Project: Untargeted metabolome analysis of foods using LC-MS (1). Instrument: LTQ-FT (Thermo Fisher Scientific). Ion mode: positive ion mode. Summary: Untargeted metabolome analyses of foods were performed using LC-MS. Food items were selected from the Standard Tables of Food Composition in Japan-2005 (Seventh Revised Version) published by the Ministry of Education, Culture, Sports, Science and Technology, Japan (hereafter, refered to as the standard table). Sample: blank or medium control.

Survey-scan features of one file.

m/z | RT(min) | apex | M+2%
552.433 | 91.39 | 2.6e3 | -
342.254 | 91.39 | 2.4e3 | -
690.528 | 91.43 | 5.8e3 | -
552.426 | 91.43 | 3.8e3 | -
460.358 | 91.43 | 2.6e3 | -
540.332 | 91.50 | 5.8e3 | -
311.221 | 91.50 | 2.6e3 | -
283.263 | 91.54 | 4.9e3 | -
690.519 | 91.57 | 5.6e3 | -
613.800 | 91.57 | 5.5e3 | -
789.165 | 91.57 | 4.2e3 | -
394.592 | 91.57 | 3.0e3 | -
920.689 | 91.57 | 2.3e3 | -
281.247 | 91.61 | 4.0e3 | -
298.246 | 91.65 | 3.3e3 | -
422.257 | 91.65 | 2.8e3 | -
666.603 | 91.65 | 2.4e3 | -
535.838 | 91.68 | 4.5e3 | -
424.931 | 91.68 | 2.5e3 | -
279.232 | 91.68 | 2.3e3 | -
552.408 | 91.72 | 3.2e3 | -
505.222 | 91.72 | 3.0e3 | -
552.419 | 91.83 | 3.9e3 | -
789.163 | 91.83 | 3.8e3 | -
424.941 | 91.83 | 3.1e3 | -
1380.993 | 91.83 | 3.0e3 | -
1104.790 | 91.83 | 2.3e3 | -
427.291 | 91.86 | 2.9e3 | -
629.388 | 91.86 | 2.3e3 | -
283.263 | 91.90 | 4.7e3 | -
279.232 | 91.90 | 3.0e3 | -
311.221 | 91.90 | 2.5e3 | -
690.531 | 91.93 | 4.4e3 | -
613.808 | 91.93 | 4.3e3 | -
364.269 | 91.93 | 3.6e3 | -
552.427 | 91.93 | 3.3e3 | -
378.248 | 91.93 | 3.0e3 | -
424.946 | 91.93 | 2.4e3 | -
283.263 | 92.01 | 5.2e3 | -
789.146 | 92.01 | 4.3e3 | -
454.283 | 92.01 | 3.8e3 | -
613.775 | 92.08 | 5.1e3 | -
690.492 | 92.08 | 4.9e3 | -
345.282 | 92.08 | 4.0e3 | -
298.246 | 92.08 | 3.0e3 | -
440.304 | 92.08 | 3.0e3 | -
198.185 | 92.12 | 2.3e3 | -
690.481 | 92.19 | 4.5e3 | -
613.765 | 92.19 | 4.3e3 | -
789.117 | 92.19 | 3.3e3 | -
552.389 | 92.19 | 3.1e3 | -
357.245 | 92.22 | 2.3e3 | -
690.504 | 92.26 | 5.7e3 | -
613.782 | 92.26 | 5.6e3 | -
552.405 | 92.26 | 3.8e3 | -
424.930 | 92.26 | 3.4e3 | -
394.580 | 92.26 | 3.1e3 | -
1380.950 | 92.26 | 2.8e3 | -
472.257 | 92.30 | 4.1e3 | -
298.246 | 92.30 | 3.1e3 | -
328.275 | 92.37 | 4.1e3 | -
345.282 | 92.37 | 3.9e3 | -
311.221 | 92.37 | 2.7e3 | -
454.247 | 92.41 | 3.4e3 | -
279.232 | 92.41 | 2.8e3 | -
427.291 | 92.45 | 3.0e3 | -
690.511 | 92.49 | 4.5e3 | -
613.808 | 92.49 | 2.7e3 | -
671.546 | 92.49 | 2.3e3 | -
552.413 | 92.52 | 2.9e3 | -
673.414 | 92.56 | 2.5e3 | -
345.282 | 92.60 | 3.8e3 | -
441.271 | 92.60 | 2.5e3 | -
690.471 | 92.64 | 4.4e3 | -
613.755 | 92.64 | 4.1e3 | -
373.240 | 92.64 | 4.1e3 | -
444.299 | 92.64 | 2.3e3 | -
789.132 | 92.71 | 3.6e3 | -
314.269 | 92.71 | 2.5e3 | -
281.247 | 92.75 | 4.1e3 | -
298.245 | 92.75 | 2.9e3 | -
424.923 | 92.75 | 2.3e3 | -
279.232 | 92.82 | 3.3e3 | -
690.487 | 92.89 | 4.7e3 | -
472.257 | 92.96 | 4.6e3 | -
552.415 | 92.96 | 3.1e3 | -
314.269 | 92.96 | 2.3e3 | -
345.282 | 93.00 | 4.2e3 | -
298.246 | 93.00 | 3.9e3 | -
311.222 | 93.00 | 2.3e3 | -
690.519 | 93.04 | 5.1e3 | -
613.799 | 93.04 | 4.5e3 | -
343.266 | 93.07 | 3.7e3 | -
249.206 | 93.07 | 3.0e3 | -
394.588 | 93.07 | 2.4e3 | -
552.436 | 93.11 | 2.5e3 | -
789.188 | 93.11 | 2.4e3 | -
613.816 | 93.15 | 3.5e3 | -
279.232 | 93.15 | 2.7e3 | -
422.257 | 93.15 | 2.4e3 | -
324.207 | 93.18 | 5.3e3 | -
761.467 | 93.18 | 3.0e3 | -
535.838 | 93.22 | 3.3e3 | -
789.171 | 93.26 | 3.4e3 | -
690.506 | 93.34 | 5.6e3 | -
394.582 | 93.34 | 3.0e3 | -
1380.965 | 93.34 | 2.9e3 | -
424.932 | 93.34 | 2.8e3 | -
552.399 | 93.37 | 2.7e3 | -
690.489 | 93.41 | 4.8e3 | -
298.246 | 93.41 | 3.4e3 | -
279.232 | 93.41 | 2.9e3 | -
422.257 | 93.41 | 2.6e3 | -
279.159 | 93.45 | 4.1e3 | -
283.263 | 93.48 | 5.9e3 | -
789.124 | 93.48 | 3.6e3 | -
766.531 | 93.48 | 2.7e3 | -
672.411 | 93.52 | 4.0e3 | -
654.539 | 93.56 | 2.3e3 | -
690.519 | 93.60 | 5.3e3 | -
613.798 | 93.60 | 5.2e3 | -
789.160 | 93.60 | 3.5e3 | -
552.419 | 93.60 | 3.5e3 | -
298.246 | 93.60 | 2.9e3 | -
279.159 | 93.63 | 3.8e3 | -
454.247 | 93.63 | 3.4e3 | -
613.815 | 93.63 | 2.4e3 | -
357.245 | 93.63 | 2.3e3 | -
440.304 | 93.67 | 2.9e3 | -
444.299 | 93.67 | 2.6e3 | -
281.247 | 93.67 | 2.5e3 | -
805.493 | 93.67 | 2.5e3 | -
690.506 | 93.70 | 4.7e3 | -
343.266 | 93.70 | 3.6e3 | -
373.240 | 93.74 | 3.6e3 | -
298.246 | 93.78 | 2.6e3 | -
410.238 | 93.78 | 2.3e3 | -
671.545 | 93.82 | 2.3e3 | -
328.275 | 93.86 | 4.9e3 | -
424.945 | 93.86 | 2.8e3 | -
372.347 | 93.86 | 2.6e3 | -
394.592 | 93.86 | 2.6e3 | -
690.527 | 93.89 | 5.6e3 | -
613.804 | 93.89 | 5.1e3 | -
789.171 | 93.89 | 3.8e3 | -
552.425 | 93.89 | 3.3e3 | -
1381.005 | 93.89 | 2.8e3 | -
717.440 | 93.89 | 2.3e3 | -
613.810 | 93.93 | 5.0e3 | -
552.431 | 93.93 | 3.3e3 | -
424.948 | 93.93 | 2.7e3 | -
346.259 | 93.97 | 3.4e3 | -
422.257 | 93.97 | 3.4e3 | -
441.271 | 93.97 | 2.3e3 | -
722.505 | 94.04 | 4.4e3 | -
552.410 | 94.04 | 3.7e3 | -
394.583 | 94.04 | 2.8e3 | -
376.288 | 94.04 | 2.6e3 | -
460.343 | 94.04 | 2.3e3 | -
321.166 | 94.08 | 3.4e3 | -
440.304 | 94.08 | 2.5e3 | -
690.512 | 94.12 | 5.6e3 | -
343.266 | 94.12 | 3.7e3 | -
673.414 | 94.12 | 2.4e3 | -
427.291 | 94.16 | 3.3e3 | -
613.794 | 94.19 | 5.2e3 | -
364.269 | 94.23 | 4.0e3 | -
281.247 | 94.23 | 3.1e3 | -
394.577 | 94.23 | 3.0e3 | -
249.206 | 94.23 | 2.8e3 | -
679.482 | 94.23 | 2.5e3 | -
613.776 | 94.27 | 5.6e3 | -
789.133 | 94.27 | 3.8e3 | -
1380.953 | 94.27 | 2.6e3 | -
678.479 | 94.35 | 5.5e3 | -
690.501 | 94.35 | 5.4e3 | -
298.246 | 94.35 | 2.7e3 | -
440.304 | 94.35 | 2.5e3 | -
502.192 | 94.35 | 2.3e3 | -
690.492 | 94.42 | 4.9e3 | -
552.399 | 94.42 | 3.1e3 | -
281.247 | 94.42 | 2.6e3 | -
441.271 | 94.45 | 2.4e3 | -
249.206 | 94.45 | 2.3e3 | -
364.269 | 94.53 | 3.5e3 | -
329.287 | 94.53 | 2.7e3 | -
634.453 | 94.57 | 6.0e3 | -
1381.022 | 94.57 | 2.9e3 | -
394.599 | 94.57 | 2.9e3 | -
373.240 | 94.60 | 3.4e3 | -
324.207 | 94.71 | 4.2e3 | -
283.263 | 94.75 | 5.3e3 | -
440.304 | 94.75 | 3.2e3 | -
690.503 | 94.79 | 5.3e3 | -
789.142 | 94.79 | 4.0e3 | -
394.578 | 94.79 | 2.7e3 | -
613.780 | 94.82 | 4.8e3 | -
512.273 | 94.82 | 4.3e3 | -
471.246 | 94.82 | 3.1e3 | -
249.206 | 94.82 | 3.0e3 | -
